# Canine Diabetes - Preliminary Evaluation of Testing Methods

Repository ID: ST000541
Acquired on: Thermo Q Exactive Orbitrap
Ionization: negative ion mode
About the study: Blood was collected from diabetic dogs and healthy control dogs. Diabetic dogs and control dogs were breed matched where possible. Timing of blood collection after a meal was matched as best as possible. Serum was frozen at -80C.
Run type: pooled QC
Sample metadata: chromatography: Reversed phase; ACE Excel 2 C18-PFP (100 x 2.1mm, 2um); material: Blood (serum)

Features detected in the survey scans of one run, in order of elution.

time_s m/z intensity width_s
41 532.7184 1.9e5 1
41 574.6964 1.8e5 1
41 600.7063 1.8e5 1
41 292.8518 1.8e5 1
41 692.7012 1.7e5 1
41 538.7519 1.6e5 1
41 590.6761 1.6e5 1
41 682.6702 1.6e5 1
41 622.7138 1.6e5 1
41 580.6467 1.6e5 1
41 528.7222 1.4e5 1
41 612.6846 1.3e5 1
41 188.9155 1.3e5 2
41 708.6773 1.3e5 1
41 584.7271 1.3e5 1
41 466.7279 1.1e5 1
41 734.6826 1.0e5 1
41 648.7174 1.0e5 1
41 750.6577 7.6e4 1
41 758.5997 6.6e4 1
42 428.7821 4.6e5 1
42 412.8081 4.5e5 2
42 348.8142 4.4e5 1
42 358.8430 4.1e5 1
42 556.7250 3.6e5 2
42 472.7631 3.5e5 2
42 490.7343 3.1e5 1
42 630.6573 2.8e5 1
42 500.7639 2.7e5 1
42 540.7497 2.6e5 1
42 606.6522 2.6e5 1
42 416.8016 2.6e5 2
42 456.7821 2.6e5 1
42 474.7603 2.5e5 1
42 616.6813 2.5e5 1
42 464.7318 2.4e5 1
42 548.6937 2.3e5 1
42 572.6989 2.3e5 1
42 470.7665 2.2e5 1
42 582.7276 2.1e5 1
